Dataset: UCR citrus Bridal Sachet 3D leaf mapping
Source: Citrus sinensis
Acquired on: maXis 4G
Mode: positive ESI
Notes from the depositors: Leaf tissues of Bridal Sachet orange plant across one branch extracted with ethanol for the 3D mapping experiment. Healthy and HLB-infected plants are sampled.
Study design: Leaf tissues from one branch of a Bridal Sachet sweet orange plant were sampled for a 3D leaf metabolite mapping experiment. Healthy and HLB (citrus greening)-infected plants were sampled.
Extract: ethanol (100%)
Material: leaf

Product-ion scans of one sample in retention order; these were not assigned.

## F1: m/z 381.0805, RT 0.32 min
very strong (50-100%): 381.0822 | medium (5-20%): 116.0681 | weak (0-5%): 237.0702 273.0914 274.0797 304.0793 307.0293 322.1179 379.0529 379.1448

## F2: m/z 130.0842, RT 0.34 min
very strong (50-100%): 130.0847 | strong (20-50%): 84.0407 84.0769 | medium (5-20%): 103.0531 127.0032 | weak (0-5%): 114.0647

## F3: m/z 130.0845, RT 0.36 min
very strong (50-100%): 130.0842 | strong (20-50%): 84.0817 | medium (5-20%): 85.0591 110.9699

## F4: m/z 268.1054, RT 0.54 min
very strong (50-100%): 136.0601 268.1071 | strong (20-50%): 137.0617 | medium (5-20%): 85.0134 138.0651 151.1138 181.1178 224.0162 238.9483 264.0901

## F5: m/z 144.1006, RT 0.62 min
very strong (50-100%): 144.0997 | medium (5-20%): 84.0752 98.0549 105.0403 106.9341 127.1179 134.0260

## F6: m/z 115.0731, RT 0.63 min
very strong (50-100%): 115.0719 | strong (20-50%): 97.0597 | medium (5-20%): 75.0213 93.0238 96.0282 97.0375 100.9394 | weak (0-5%): 90.9458

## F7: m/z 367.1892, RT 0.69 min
very strong (50-100%): 367.1900 | strong (20-50%): 160.0755 322.1352 | medium (5-20%): 203.0507 247.0523 261.0536 262.9944 337.1681 338.0729 365.1102

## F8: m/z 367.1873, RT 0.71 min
very strong (50-100%): 367.1902 | medium (5-20%): 85.0239 145.0536 160.0738 186.0844 201.0967 209.0850 246.1058 277.0371 305.9897

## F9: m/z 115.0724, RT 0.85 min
very strong (50-100%): 97.0598 115.0708 | medium (5-20%): 90.9432 91.9442

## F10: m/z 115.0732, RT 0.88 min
very strong (50-100%): 115.0734 | strong (20-50%): 97.0611 | medium (5-20%): 80.0520 90.9325 98.0658 100.9403 | weak (0-5%): 91.9426

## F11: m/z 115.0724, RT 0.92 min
very strong (50-100%): 115.0726 | strong (20-50%): 97.0623 | medium (5-20%): 92.9427 93.0320 98.0732 100.9394

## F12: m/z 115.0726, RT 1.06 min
very strong (50-100%): 97.0600 115.0737 | medium (5-20%): 95.0194 98.0666 105.0343
